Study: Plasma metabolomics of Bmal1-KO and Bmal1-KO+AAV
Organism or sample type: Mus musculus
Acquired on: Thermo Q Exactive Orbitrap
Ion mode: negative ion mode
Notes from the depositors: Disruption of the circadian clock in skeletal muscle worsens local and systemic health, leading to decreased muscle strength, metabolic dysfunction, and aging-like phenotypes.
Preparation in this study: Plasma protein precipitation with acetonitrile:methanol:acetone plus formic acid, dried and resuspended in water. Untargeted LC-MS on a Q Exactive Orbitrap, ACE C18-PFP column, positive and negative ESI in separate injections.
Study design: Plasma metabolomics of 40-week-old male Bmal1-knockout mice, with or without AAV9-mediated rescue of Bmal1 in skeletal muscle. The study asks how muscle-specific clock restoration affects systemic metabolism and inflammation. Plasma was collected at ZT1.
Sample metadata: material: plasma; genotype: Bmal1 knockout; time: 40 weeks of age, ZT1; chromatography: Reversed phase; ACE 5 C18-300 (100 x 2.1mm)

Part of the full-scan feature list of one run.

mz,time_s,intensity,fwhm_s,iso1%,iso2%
249.007,146,7.8e5,7,9,-
166.051,146,1.2e5,5,8,-
221.005,146,1.1e5,4,-,-
215.067,147,1.4e5,5,-,-
99.008,147,5.1e5,4,-,-
265.030,147,1.6e5,5,13,-
185.006,147,6.6e5,4,6,-
206.988,147,2.3e5,4,-,-
174.977,147,1.8e5,5,-,-
271.093,148,6.1e5,5,-,-
185.019,148,2.4e5,5,-,-
279.009,148,1.8e5,3,12,4
139.001,148,1.0e5,4,-,-
300.991,148,9.9e4,3,-,-
229.033,148,9.4e4,4,-,-
203.030,148,4.9e5,5,-,-
225.012,148,1.6e5,5,6,-
271.031,149,4.7e5,4,10,8
286.140,149,4.1e5,4,13,-
243.098,149,1.1e5,6,-,-
245.042,150,1.3e5,3,6,6
181.036,150,5.1e5,4,7,-
297.056,150,2.1e5,3,13,-
291.039,150,1.8e5,3,10,8
160.998,150,4.6e5,3,5,32
215.073,150,4.3e5,3,10,-
188.017,150,1.8e5,2,-,-
231.045,150,1.8e5,3,11,-
202.964,150,1.6e5,5,-,-
214.076,150,1.2e5,3,-,-
103.148,150,1.1e5,3,-,-
239.014,151,2.4e5,3,8,-
102.930,151,9.4e4,3,-,-
215.053,151,4.6e5,3,7,-
232.997,151,3.1e5,10,10,-
96.969,151,1.5e5,70,-,-
124.040,151,1.6e5,3,9,-
168.030,151,2.9e5,4,-,-
158.978,152,1.4e5,14,16,21
146.938,152,1.1e5,13,-,-
190.928,152,1.1e5,13,-,-
147.066,152,3.8e5,3,8,-
379.072,152,1.1e5,2,18,-
325.064,152,9.6e4,4,-,-
162.839,153,1.8e5,2,-,-
160.842,153,1.8e5,2,-,-
297.069,153,1.2e5,10,-,-
208.136,153,1.0e5,2,-,-
140.150,154,4.6e5,2,8,-
335.109,154,1.7e5,4,-,-
156.030,154,1.6e5,4,-,-
160.061,154,1.4e5,5,-,-
161.045,154,8.3e5,5,7,-
145.062,154,1.2e5,3,-,-
142.070,155,2.5e5,5,17,-
174.041,155,2.0e5,4,-,-
183.041,155,6.3e5,4,-,-
123.056,155,3.7e5,5,-,-
139.051,155,1.5e5,4,-,-
112.040,155,1.2e5,4,-,-
185.271,155,1.0e5,5,-,-
243.015,155,5.6e5,8,-,-
131.035,155,5.3e5,4,-,-
175.025,155,3.7e5,4,-,-
461.090,155,3.3e5,5,23,-
245.012,155,1.9e5,8,-,-
229.047,155,1.4e5,5,-,-
455.071,155,1.2e5,4,-,-
289.049,155,1.0e5,3,-,-
113.072,155,9.9e4,4,-,-
315.014,156,2.6e5,6,-,-
601.147,156,2.5e5,4,30,-
176.002,156,1.4e5,4,-,-
191.019,156,1.4e5,4,-,-
201.051,156,1.4e5,5,-,-
127.051,156,1.2e5,5,-,-
160.991,156,4.2e5,3,-,-
269.018,156,1.9e5,6,-,-
409.076,156,1.8e5,4,-,-
199.035,156,1.4e5,5,-,-
221.032,156,2.7e5,5,-,-
90.027,156,2.4e5,16,-,-
96.960,156,2.3e5,57,-,-
297.033,156,1.1e5,5,-,-
185.316,156,1.7e5,3,-,-
184.792,156,1.5e5,3,-,-
416.075,156,1.1e5,6,-,-
321.031,157,3.8e5,8,-,-
188.056,157,1.3e5,6,-,-
255.048,157,9.6e4,6,-,-
113.024,157,2.3e5,9,-,-
231.061,157,2.2e5,4,-,-
220.939,157,2.7e5,9,-,-
85.029,158,5.5e5,2,6,-
111.008,158,4.8e5,2,-,-
162.839,158,2.6e5,1,-,-
160.842,158,2.3e5,1,-,-
310.929,158,1.5e5,2,-,-
657.267,158,2.5e5,2,32,12
686.221,158,1.1e5,2,41,-
187.072,159,4.5e5,4,9,-
517.208,159,1.8e5,2,26,-
270.034,159,1.3e5,3,-,-
365.120,159,1.2e5,3,18,-
631.251,159,1.0e5,2,38,-
225.088,159,9.9e4,5,-,-
602.297,159,3.4e5,2,29,8
269.077,159,3.0e5,5,12,-
338.133,159,1.7e5,7,13,-
131.090,159,6.5e5,9,-,-
260.044,159,3.3e5,11,-,-
142.051,159,1.5e5,4,-,-
462.239,160,4.3e5,4,26,6
276.017,160,2.4e5,11,12,-
377.150,160,2.2e5,4,16,-
576.281,160,1.3e5,3,32,-
547.328,160,5.1e5,3,29,6
144.030,160,2.5e5,4,5,-
136.107,160,2.2e5,9,-,-
283.163,160,1.8e5,3,12,-
244.067,160,1.5e5,11,-,-
361.106,160,1.4e5,6,-,-
266.062,160,2.8e5,6,12,-
174.077,162,1.7e5,6,-,-
158.046,164,3.1e5,9,-,-
159.041,164,5.8e5,4,5,-
217.017,164,1.8e5,4,10,8
242.101,164,9.9e4,7,12,-
286.140,164,2.7e5,8,14,1
90.027,166,1.9e5,5,-,-
164.058,167,2.3e5,4,7,-
171.041,168,2.7e5,4,7,-
255.989,168,2.2e5,4,8,4
300.015,168,1.2e5,5,11,-
242.078,168,1.0e5,5,9,-
215.031,170,1.2e5,7,9,-
253.044,171,5.8e5,5,9,2
158.925,171,3.5e5,5,-,-
224.999,171,1.0e5,18,-,-
201.038,172,2.7e5,12,-,-
174.002,172,1.1e5,12,-,-
215.053,172,9.7e4,17,-,-
292.140,173,4.6e5,6,14,-
202.108,173,1.9e5,6,11,-
90.027,174,1.7e5,11,-,-
137.035,176,3.4e5,4,7,-
222.044,176,2.0e5,5,13,-
147.066,177,2.0e5,6,7,-
157.011,177,5.8e5,51,-,-
204.124,178,1.8e5,7,10,-
167.021,178,1.2e5,1,-,-
224.953,178,1.0e5,5,7,9
187.072,179,2.0e5,5,-,-
90.027,181,1.5e5,2,-,-
215.010,181,1.5e5,2,12,-
431.141,182,2.0e5,8,21,-
311.049,182,6.6e5,4,11,-
357.055,182,4.1e5,6,-,-
379.037,182,1.8e5,5,13,5
347.109,182,9.6e4,5,-,-
111.020,183,2.0e5,5,-,-
286.140,183,7.4e5,6,15,2
308.122,184,1.4e5,6,-,-
359.109,184,9.6e4,5,13,-
353.048,188,2.9e5,5,15,-
292.140,190,5.8e5,6,15,3
202.108,190,2.5e5,6,-,-
360.127,190,1.1e5,5,17,-
90.027,191,1.6e5,25,-,-
162.982,191,1.1e5,8,-,-
189.088,192,1.7e5,5,8,-
229.032,192,9.8e4,5,-,-
138.019,192,3.3e5,5,-,-
330.131,192,1.3e5,5,15,-
227.053,193,1.5e5,11,-,-
251.014,193,1.1e5,10,-,-
167.035,194,4.0e5,5,9,-
186.040,194,5.2e5,5,8,1
183.027,194,5.4e5,12,-,-
139.051,197,1.3e5,5,6,-
187.072,199,1.6e5,6,8,-
147.066,200,3.9e5,5,8,-
215.053,200,9.4e4,6,10,-
209.093,201,1.5e5,5,10,-
129.019,201,5.1e5,5,-,-
257.041,202,2.4e5,5,10,3
180.052,204,1.0e5,5,6,-
242.943,204,1.0e5,48,-,-
174.077,205,1.6e5,5,9,-
128.959,206,1.0e5,4,-,-
190.928,208,2.5e5,48,-,-
102.956,208,1.8e5,52,-,-
180.973,208,2.1e5,51,-,-
248.960,208,1.2e5,51,-,-
207.931,208,1.0e5,49,-,-
224.999,209,1.1e5,26,7,-
201.038,210,2.9e5,2,5,-
174.002,210,1.3e5,3,-,-
213.038,210,1.2e5,3,6,-
236.078,210,1.0e5,6,-,-
257.064,210,9.5e4,2,-,-
125.035,211,1.4e5,5,5,-
145.050,211,7.0e5,3,7,-
271.031,211,1.8e5,13,10,12
239.103,211,2.9e5,3,-,-
340.067,211,2.2e5,9,16,-
245.113,212,4.5e5,4,11,-
359.098,212,2.4e5,6,16,-
254.074,212,2.4e5,9,-,-
342.119,212,3.2e5,4,19,-
244.118,212,1.9e5,3,-,-
119.050,212,1.1e5,5,-,-
90.027,212,1.7e5,1,-,-
110.970,212,1.6e5,14,-,-
96.960,212,1.4e5,43,-,-
187.090,212,1.4e5,5,-,-
215.032,212,1.3e5,1,-,-
586.177,213,3.5e5,6,33,-
451.109,213,2.0e5,6,22,-
292.140,213,3.8e5,6,15,-
179.021,213,2.6e5,4,-,-
445.092,213,1.5e5,6,27,-
276.054,213,9.5e4,8,-,-
196.061,213,4.7e5,5,-,-
202.108,213,1.7e5,6,-,-
237.091,213,5.2e5,4,-,-
150.056,213,3.3e5,5,-,-
212.056,213,3.3e5,5,11,-
162.023,213,2.6e5,5,-,-
163.040,213,2.5e5,5,10,-
242.067,213,1.6e5,5,-,-
216.043,213,1.3e5,5,-,-
477.109,213,9.5e4,5,-,-
226.072,213,1.9e5,6,12,-
367.160,213,1.2e5,4,-,-
385.127,214,2.7e5,6,13,-
200.965,214,3.2e5,14,-,-
405.102,214,3.1e5,7,-,-
264.027,214,3.0e5,8,-,-
240.022,214,2.4e5,8,-,-
90.027,214,1.5e5,3,-,-
206.049,214,1.3e5,4,-,-
238.025,214,7.5e5,8,-,-
179.812,214,9.7e4,4,-,-
180.318,214,1.3e5,2,-,-
202.048,215,1.4e5,8,-,-
400.099,215,2.1e5,5,-,-
215.032,215,1.9e5,1,-,-
117.019,215,1.6e5,7,-,-
325.996,215,1.5e5,8,19,-
360.129,215,1.5e5,2,-,-
253.999,215,1.2e5,2,-,-
310.024,215,2.9e5,8,-,-
292.086,215,2.2e5,5,16,-
294.047,215,1.0e5,8,28,-
160.007,215,2.0e5,4,-,-
172.061,215,2.5e5,6,-,-
154.014,216,1.9e5,4,10,-
265.043,216,2.9e5,8,-,-
147.066,216,7.8e5,7,8,-
249.057,216,4.2e5,9,-,-
316.041,217,3.7e5,11,-,-
263.022,217,5.6e5,4,-,-
102.019,217,1.9e5,5,-,-
238.986,218,9.8e4,4,8,-
292.079,219,1.8e5,3,-,-
224.999,220,1.0e5,42,-,-
174.002,220,1.1e5,39,-,-
201.038,220,2.6e5,5,5,-
297.118,221,3.0e5,5,14,3
90.027,221,1.4e5,67,-,-
317.087,223,2.3e5,5,16,-
144.066,224,2.0e5,7,7,-
160.061,228,1.3e5,5,7,-
129.019,229,5.3e5,6,-,-
326.110,232,1.4e5,6,-,-
305.075,233,1.1e5,5,-,-
115.040,234,3.2e5,7,5,-
197.056,235,2.7e5,10,9,-
241.046,236,2.1e5,11,12,5
188.986,236,1.0e5,7,7,-
213.038,237,2.4e5,6,8,1
127.040,237,1.2e5,6,-,-
145.050,238,7.4e5,10,7,1
117.055,240,1.7e5,6,6,-
279.995,241,6.0e5,6,9,-
272.125,241,1.2e5,7,13,-
219.077,242,1.6e5,5,-,-
144.066,245,1.0e5,6,-,-
142.051,246,5.2e5,6,-,-
355.125,250,4.9e5,7,17,3
143.035,250,1.1e5,7,-,-
377.107,250,1.0e5,6,16,-
245.041,253,9.6e4,7,-,-
96.969,256,1.4e5,130,-,-
96.960,257,1.2e5,6,-,-
96.960,261,1.2e5,14,-,-
185.043,262,4.8e5,7,-,-
115.040,262,2.8e5,11,-,-
260.023,264,3.0e5,7,10,-
229.069,265,1.1e5,8,-,-
127.001,268,1.4e5,9,-,-
144.103,269,2.7e5,8,8,-
157.011,269,8.0e5,20,-,-
201.038,269,3.4e5,14,-,-
248.113,269,1.8e5,8,-,-
266.089,269,1.6e5,7,-,-
204.124,269,1.0e5,9,14,-
316.101,270,1.6e5,11,-,-
188.092,271,3.2e5,9,10,-
150.983,272,1.0e5,160,-,-
159.023,272,2.9e5,5,-,-
178.977,273,3.4e5,163,5,-
256.080,274,1.4e5,7,-,-
212.054,274,4.0e5,7,8,-
297.118,276,1.5e5,6,-,-
238.021,279,1.1e5,6,9,-
198.936,285,1.4e5,162,9,-
242.943,286,1.2e5,158,-,-
142.051,286,4.2e5,6,7,1
90.027,286,1.2e5,3,-,-
182.046,286,1.0e5,6,9,-
263.043,287,5.9e5,7,10,-
317.098,287,2.6e5,7,14,-
341.059,287,1.5e5,7,-,-
207.931,287,1.2e5,160,-,-
158.978,287,3.2e5,161,-,-
190.928,287,2.5e5,160,-,-
146.938,287,2.5e5,161,3,-
217.119,288,2.5e5,9,-,-
265.040,288,1.9e5,7,-,-
171.041,290,1.0e5,6,7,-
211.072,293,3.3e5,7,11,1
90.027,295,1.2e5,22,-,-
199.072,297,2.9e5,10,9,-
152.035,299,9.5e4,6,9,-
96.960,301,1.1e5,13,-,-
197.049,302,2.3e5,8,7,5
199.022,302,9.6e4,6,-,-
90.027,312,1.1e5,2,-,-
96.960,312,1.1e5,6,-,-
229.069,315,1.2e5,7,9,-
257.100,315,1.4e5,5,-,-
185.043,315,6.4e5,7,7,1
197.056,317,1.4e5,7,11,-
90.027,319,1.1e5,18,-,-
96.960,320,1.1e5,10,-,-
96.960,324,9.8e4,2,-,-
96.960,326,1.0e5,6,-,-
96.960,332,9.5e4,1,-,-
90.027,335,1.1e5,6,-,-
90.027,337,1.1e5,2,-,-
96.960,338,1.0e5,9,-,-
199.072,339,1.4e5,27,-,-
185.043,339,2.3e5,7,-,-
117.055,339,7.4e5,7,5,1
241.046,341,1.3e5,8,13,-
197.056,342,2.0e5,8,-,-
96.960,342,9.7e4,2,-,-
177.076,344,2.5e5,6,9,-
235.082,345,3.1e5,6,10,3
90.027,349,1.2e5,11,-,-
90.027,351,1.1e5,1,-,-
90.027,352,1.2e5,1,-,-
72.992,353,1.0e5,8,-,-
90.027,355,1.1e5,4,-,-
273.018,356,9.5e4,7,15,-
185.043,357,3.8e5,9,8,-
286.093,357,1.6e5,3,14,-
145.050,357,1.3e5,6,-,-
90.027,358,1.1e5,2,-,-
218.996,359,2.6e5,6,9,-
90.027,359,1.1e5,3,-,-
197.049,360,1.8e5,4,7,6
187.061,360,1.3e5,4,-,-
188.092,361,2.7e5,4,9,-
199.024,361,4.1e5,4,9,1
245.114,362,7.0e5,3,11,1
267.096,362,1.3e5,3,11,-
267.073,362,2.1e5,3,10,-
90.027,362,1.1e5,3,-,-
180.973,364,2.6e5,159,-,-
248.960,364,1.4e5,158,-,-
204.981,365,3.2e5,7,-,-
90.027,365,1.2e5,3,-,-
265.044,366,1.7e5,3,11,-
201.038,366,1.1e5,15,8,-
324.072,366,6.6e5,3,17,3
199.072,367,1.7e5,3,8,-
201.051,368,2.1e5,3,9,-
257.078,370,1.8e5,3,11,-
375.140,370,1.2e5,2,16,-
90.027,370,1.1e5,4,-,-
229.069,371,3.7e5,6,-,-
253.030,371,3.4e5,5,9,-
175.014,371,2.1e5,5,7,33
247.013,371,1.1e5,4,11,-
87.045,371,4.1e5,4,5,-
202.033,371,1.9e5,6,5,-
71.049,371,1.3e5,4,-,-
